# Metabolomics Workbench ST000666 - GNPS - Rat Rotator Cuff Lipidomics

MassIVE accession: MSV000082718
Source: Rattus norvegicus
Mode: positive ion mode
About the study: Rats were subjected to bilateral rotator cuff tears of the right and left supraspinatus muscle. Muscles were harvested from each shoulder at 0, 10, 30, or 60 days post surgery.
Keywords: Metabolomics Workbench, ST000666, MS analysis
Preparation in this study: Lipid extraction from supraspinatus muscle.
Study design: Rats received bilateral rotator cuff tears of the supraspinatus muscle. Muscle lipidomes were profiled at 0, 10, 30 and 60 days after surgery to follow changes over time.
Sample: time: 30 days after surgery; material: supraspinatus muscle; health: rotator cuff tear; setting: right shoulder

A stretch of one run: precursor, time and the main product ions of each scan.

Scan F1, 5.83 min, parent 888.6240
peaks <- data.frame(mz = c(184.0728, 341.3057, 342.3093, 603.5366, 627.5367, 628.5400, 792.5577, 830.5728, 880.5899),
  intensity = c(36, 72, 52, 129, 183, 999, 21, 298, 73))

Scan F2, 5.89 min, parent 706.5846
peaks <- data.frame(mz = c(184.0733, 185.0758, 186.0774, 385.3504, 647.5074, 704.3034),
  intensity = c(999, 53, 36, 22, 267, 34))

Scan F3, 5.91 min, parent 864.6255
peaks <- data.frame(mz = c(184.0726, 745.5575, 782.5756, 806.5731, 864.6262),
  intensity = c(140, 35, 23, 999, 157))

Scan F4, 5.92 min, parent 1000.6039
peaks <- data.frame(mz = c(184.0729, 341.3048, 627.5352, 806.5729, 864.6285, 887.5645, 1000.6053),
  intensity = c(98, 43, 432, 999, 30, 73, 188))

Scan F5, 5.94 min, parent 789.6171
peaks <- data.frame(mz = c(184.0732, 603.5347, 604.5394, 647.5040, 648.5076, 784.5779),
  intensity = c(41, 61, 438, 93, 999, 100))

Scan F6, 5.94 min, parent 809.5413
peaks <- data.frame(mz = c(184.0732, 185.0762, 186.0777, 603.5360, 604.5400, 647.5059, 648.5098, 789.5297, 807.0200),
  intensity = c(830, 287, 187, 45, 474, 85, 999, 560, 54))

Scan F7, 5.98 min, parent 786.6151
peaks <- data.frame(mz = c(164.0080, 184.0730, 185.0760, 186.0772, 187.0803, 603.5342, 623.5046, 645.4860, 729.5879, 743.4623, 745.5566, 746.5621, 775.5621),
  intensity = c(43, 368, 118, 113, 23, 105, 39, 399, 29, 220, 53, 999, 56))

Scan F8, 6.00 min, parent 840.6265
peaks <- data.frame(mz = c(184.0734, 655.5577, 782.5695, 832.5884, 840.6178),
  intensity = c(170, 63, 999, 54, 250))

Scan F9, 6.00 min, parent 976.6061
peaks <- data.frame(mz = c(184.0731, 655.5591, 782.5710, 840.6107, 976.6006),
  intensity = c(123, 31, 999, 38, 140))

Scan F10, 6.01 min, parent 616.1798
peaks <- data.frame(mz = c(161.1333, 189.1658, 245.2259, 257.2292, 259.2429, 287.2720, 313.2881, 369.3521, 404.3907, 557.1636, 616.1799),
  intensity = c(20, 21, 17, 23, 30, 24, 18, 834, 51, 103, 999))

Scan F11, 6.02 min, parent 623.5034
peaks <- data.frame(mz = c(203.1802, 337.2742, 369.3543, 498.1516, 557.1661, 616.1787, 623.5054),
  intensity = c(13, 107, 139, 12, 72, 465, 999))

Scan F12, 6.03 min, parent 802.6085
peaks <- data.frame(mz = c(184.0737, 744.5542, 794.5725, 802.6022),
  intensity = c(584, 380, 999, 123))

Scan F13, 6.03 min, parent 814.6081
peaks <- data.frame(mz = c(184.0731, 550.3278, 628.5417, 629.5444, 673.5189, 744.5554, 756.5555, 794.5717, 802.4829, 802.5790, 811.9973),
  intensity = c(727, 24, 23, 118, 221, 385, 999, 379, 42, 151, 25))

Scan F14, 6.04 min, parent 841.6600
peaks <- data.frame(mz = c(184.0731, 656.5601, 673.5206, 756.5542, 782.5708, 783.5752, 814.5747),
  intensity = c(152, 26, 24, 88, 85, 999, 261))

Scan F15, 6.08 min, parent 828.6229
peaks <- data.frame(mz = c(146.9811, 184.0731, 623.5060, 645.4874, 764.5537, 769.4806, 770.5714, 822.6001, 825.9317),
  intensity = c(35, 108, 127, 937, 47, 999, 388, 628, 39))

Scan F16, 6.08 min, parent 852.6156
peaks <- data.frame(mz = c(184.0728, 623.5013, 645.4870, 653.5511, 667.5574, 769.4777, 770.5723, 794.5725, 828.5553),
  intensity = c(32, 29, 334, 36, 33, 278, 63, 95, 999))

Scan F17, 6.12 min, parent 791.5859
peaks <- data.frame(mz = c(184.0730, 185.0757, 649.5214, 650.5244, 732.5567, 733.5601),
  intensity = c(314, 39, 333, 999, 195, 821))

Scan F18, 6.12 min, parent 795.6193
peaks <- data.frame(mz = c(184.0728, 185.0756, 649.5204, 650.5251, 732.5588, 733.5596, 791.5703, 793.0560),
  intensity = c(999, 138, 44, 521, 35, 328, 611, 49))

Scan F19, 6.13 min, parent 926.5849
peaks <- data.frame(mz = c(184.0728, 732.5570, 795.5764, 926.5868),
  intensity = c(247, 999, 827, 229))

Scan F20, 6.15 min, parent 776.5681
peaks <- data.frame(mz = c(184.0729, 478.3260, 591.5355, 635.5030, 699.5883, 717.5933),
  intensity = c(945, 22, 114, 140, 31, 999))

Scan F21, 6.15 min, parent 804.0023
peaks <- data.frame(mz = c(184.0725, 476.3151, 478.3285, 526.3193, 591.5352, 604.5359, 618.5549, 635.5046, 662.5374, 717.5945, 745.4905, 776.5590, 782.5671, 783.5739),
  intensity = c(257, 29, 64, 25, 294, 35, 106, 364, 34, 627, 26, 999, 52, 65))

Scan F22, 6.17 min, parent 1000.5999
peaks <- data.frame(mz = c(184.0726, 355.0709, 371.0989, 665.5538, 806.5721, 850.2470, 850.5556),
  intensity = c(124, 25, 27, 215, 999, 23, 112))

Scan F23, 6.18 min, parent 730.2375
peaks <- data.frame(mz = c(184.0732, 185.0769, 361.2851, 362.2421, 549.4914, 690.5092, 720.5549, 721.5518, 722.4927, 722.5618),
  intensity = c(189, 24, 24, 29, 95, 30, 999, 21, 46, 271))

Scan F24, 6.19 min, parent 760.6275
peaks <- data.frame(mz = c(184.0736, 185.0764, 186.0782, 758.1727, 758.5773),
  intensity = c(999, 308, 147, 70, 37))

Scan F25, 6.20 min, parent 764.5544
peaks <- data.frame(mz = c(184.0739, 185.0768, 579.5365, 623.5037, 760.5795),
  intensity = c(90, 29, 50, 999, 130))

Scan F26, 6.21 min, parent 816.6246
peaks <- data.frame(mz = c(184.0730, 623.5065, 629.5522, 631.5593, 758.5714, 764.5277, 814.5662, 816.6158),
  intensity = c(192, 155, 131, 25, 999, 52, 74, 220))

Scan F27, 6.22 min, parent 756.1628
peaks <- data.frame(mz = c(184.0791, 311.2603, 388.2640, 557.4908, 557.5118, 680.4976, 698.5146, 698.5579),
  intensity = c(46, 665, 537, 189, 52, 57, 999, 161))

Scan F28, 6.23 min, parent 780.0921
peaks <- data.frame(mz = c(184.0729, 385.2740, 388.2630, 631.5103, 758.5729, 772.5301),
  intensity = c(40, 456, 175, 107, 26, 999))

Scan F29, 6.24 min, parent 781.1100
peaks <- data.frame(mz = c(146.9807, 184.0744, 367.1942, 385.2748, 388.2617, 508.2799, 575.5085, 597.4830, 631.5135, 721.4747, 758.5850, 759.5790, 760.5909, 772.5300),
  intensity = c(34, 114, 21, 262, 108, 27, 46, 179, 127, 196, 74, 45, 74, 999))

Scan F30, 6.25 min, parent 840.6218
peaks <- data.frame(mz = c(184.0741, 185.0775, 186.0785, 655.5656, 699.5358, 782.5721, 784.5780, 785.5837, 840.6254),
  intensity = c(289, 47, 28, 77, 21, 711, 50, 999, 103))

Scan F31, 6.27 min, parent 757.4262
peaks <- data.frame(mz = c(184.0721, 185.0754, 573.6842, 575.5051),
  intensity = c(670, 75, 35, 999))

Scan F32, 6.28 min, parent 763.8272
peaks <- data.frame(mz = c(184.0724, 185.0760, 186.0777, 187.0799, 188.0830, 575.5079, 622.4878, 623.4987, 623.5185, 756.5548, 757.5598, 758.5717, 759.5798, 761.1650),
  intensity = c(716, 309, 418, 123, 50, 222, 35, 73, 41, 83, 999, 564, 33, 37))

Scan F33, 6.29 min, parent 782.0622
peaks <- data.frame(mz = c(184.0726, 185.0755, 186.0771, 576.5087, 598.4897, 722.4838, 757.5604, 758.5719, 763.5871, 780.5488),
  intensity = c(620, 26, 30, 49, 124, 159, 53, 58, 999, 30))

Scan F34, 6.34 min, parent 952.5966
peaks <- data.frame(mz = c(184.0740, 522.3568, 526.3295, 758.5728, 808.5848, 952.6035),
  intensity = c(999, 33, 21, 913, 797, 184))

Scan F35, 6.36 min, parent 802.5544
peaks <- data.frame(mz = c(184.0737, 185.0770, 359.2592, 361.2759, 388.2631, 390.2768, 607.5093, 747.5804, 748.5568),
  intensity = c(163, 41, 72, 164, 95, 42, 95, 29, 999))

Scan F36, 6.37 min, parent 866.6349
peaks <- data.frame(mz = c(184.0738, 681.5835, 748.5760, 808.5879, 820.5886, 866.6354),
  intensity = c(228, 24, 25, 999, 636, 246))

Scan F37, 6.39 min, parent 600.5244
peaks <- data.frame(mz = c(159.1171, 203.1802, 204.1851, 239.2380, 269.2270, 313.2748, 314.2766, 343.2639, 367.2895, 597.6112),
  intensity = c(29, 108, 38, 54, 54, 999, 234, 43, 56, 56))

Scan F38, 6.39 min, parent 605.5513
peaks <- data.frame(mz = c(265.2520, 313.2748, 314.2771, 367.2863, 599.5043, 600.5067, 605.5515),
  intensity = c(12, 79, 29, 10, 461, 433, 999))

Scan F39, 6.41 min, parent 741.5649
peaks <- data.frame(mz = c(313.2743, 314.2768, 599.5042, 600.5070),
  intensity = c(114, 54, 350, 999))

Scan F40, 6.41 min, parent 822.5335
peaks <- data.frame(mz = c(184.0728, 185.0752, 480.3495, 550.3306, 605.5493, 649.5201, 790.5775, 822.5278),
  intensity = c(999, 32, 30, 77, 160, 601, 639, 22))

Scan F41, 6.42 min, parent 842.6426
peaks <- data.frame(mz = c(184.0726, 649.5206, 657.5728, 784.5864, 790.5760, 822.5939, 842.6400),
  intensity = c(140, 40, 31, 999, 50, 165, 214))

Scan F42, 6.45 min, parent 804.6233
peaks <- data.frame(mz = c(184.0726, 605.5530, 621.4869, 649.5191, 745.4742, 746.5712, 761.4484, 782.5715),
  intensity = c(393, 48, 25, 37, 26, 366, 52, 999))

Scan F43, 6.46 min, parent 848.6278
peaks <- data.frame(mz = c(184.0735, 790.5786, 834.6039, 848.6252),
  intensity = c(473, 451, 999, 106))

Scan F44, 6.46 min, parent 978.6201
peaks <- data.frame(mz = c(184.0726, 784.5879, 790.5764, 834.6044, 848.6183, 978.6180),
  intensity = c(140, 999, 236, 141, 51, 208))

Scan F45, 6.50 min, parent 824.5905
peaks <- data.frame(mz = c(184.0734, 625.5215, 766.5768, 796.5889),
  intensity = c(318, 26, 999, 407))

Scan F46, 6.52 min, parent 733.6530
peaks <- data.frame(mz = c(184.0725, 185.0754, 186.0767, 563.5016, 715.6016, 731.2944),
  intensity = c(999, 339, 134, 26, 55, 44))

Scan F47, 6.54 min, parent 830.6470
peaks <- data.frame(mz = c(184.0723, 631.5641, 675.5379, 758.5721, 772.5865, 816.5922, 830.6368),
  intensity = c(305, 20, 30, 63, 752, 999, 117))

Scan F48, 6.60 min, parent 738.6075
peaks <- data.frame(mz = c(184.0729, 185.0755, 186.0772, 187.0787, 203.1794, 266.2838, 269.2255, 279.2687, 361.2746, 364.2621, 484.2829, 583.5086, 674.5101, 724.5305),
  intensity = c(213, 99, 110, 27, 28, 35, 26, 26, 525, 297, 26, 159, 42, 999))

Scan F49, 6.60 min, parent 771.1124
peaks <- data.frame(mz = c(184.0723, 185.0756, 361.2756, 552.5057, 573.4866, 574.4855, 616.5311, 629.5456, 698.4872, 724.5300, 738.5859, 756.5600, 757.5575, 757.6241),
  intensity = c(445, 63, 29, 44, 25, 87, 34, 44, 132, 131, 385, 28, 999, 485))

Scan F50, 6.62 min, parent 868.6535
peaks <- data.frame(mz = c(184.0725, 669.5776, 683.5889, 792.6046, 794.5930, 794.6160, 795.6017, 796.5864, 810.6014, 854.5818, 854.6331, 868.6555),
  intensity = c(187, 85, 44, 24, 26, 24, 999, 181, 831, 53, 45, 128))

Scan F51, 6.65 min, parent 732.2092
peaks <- data.frame(mz = c(184.0731, 589.5205, 590.5237, 591.5244, 726.5347, 730.5408),
  intensity = c(279, 999, 52, 32, 59, 618))

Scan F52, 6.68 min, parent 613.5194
peaks <- data.frame(mz = c(133.1072, 203.1783, 287.2435, 327.2896, 327.3004, 361.2725, 441.2368, 484.2862, 502.2893, 613.5183),
  intensity = c(19, 35, 21, 135, 36, 490, 43, 860, 206, 999))

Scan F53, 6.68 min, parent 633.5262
peaks <- data.frame(mz = c(145.0995, 175.1482, 203.1751, 269.2343, 305.2812, 305.2970, 325.2565, 327.2908, 361.2776, 484.2828, 502.2907, 595.5100, 613.5185, 633.5252),
  intensity = c(37, 25, 22, 37, 40, 40, 27, 154, 332, 547, 253, 28, 999, 505))

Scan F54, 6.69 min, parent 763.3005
peaks <- data.frame(mz = c(184.0734, 185.0764, 186.0778, 327.2901, 613.5216, 754.5422, 760.1924, 761.1810),
  intensity = c(999, 334, 184, 67, 691, 387, 20, 28))

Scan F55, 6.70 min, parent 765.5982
peaks <- data.frame(mz = c(184.0734, 185.0766, 186.0778, 187.0800, 624.5084, 763.5980, 765.6007),
  intensity = c(331, 149, 132, 22, 20, 999, 354))

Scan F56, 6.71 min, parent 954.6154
peaks <- data.frame(mz = c(184.0732, 760.5881, 798.5393, 798.6032, 954.6178),
  intensity = c(166, 999, 22, 327, 252))

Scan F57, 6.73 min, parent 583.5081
peaks <- data.frame(mz = c(149.1305, 173.1281, 175.1470, 187.1444, 203.1774, 261.2245, 269.2274, 279.2693, 285.2212, 305.2831, 541.4958, 559.5125, 559.5553, 583.5100),
  intensity = c(12, 12, 11, 15, 14, 11, 16, 241, 11, 13, 17, 493, 20, 999))

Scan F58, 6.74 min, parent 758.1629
peaks <- data.frame(mz = c(184.0728, 203.1811, 266.2851, 269.2271, 279.2681, 292.3001, 361.2756, 364.2630, 387.2906, 390.2766, 609.5259, 616.5323, 732.5362, 750.5435),
  intensity = c(217, 42, 136, 32, 72, 93, 438, 271, 999, 319, 155, 38, 33, 47))

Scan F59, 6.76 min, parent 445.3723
peaks <- data.frame(mz = c(57.0740, 69.0739, 85.1037, 135.1165, 137.0602, 139.0760, 149.0983, 161.0950, 165.0883, 219.1335, 289.2906, 403.3705),
  intensity = c(88, 138, 122, 58, 39, 999, 61, 84, 192, 49, 282, 266))

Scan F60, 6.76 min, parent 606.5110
peaks <- data.frame(mz = c(139.0757, 307.2981, 309.2473, 311.2591, 311.2708, 335.2582, 337.2707, 417.3605, 445.3667, 571.4667, 571.4912, 589.4703, 589.4930, 606.5141),
  intensity = c(124, 158, 106, 280, 132, 285, 357, 143, 999, 402, 132, 146, 276, 692))
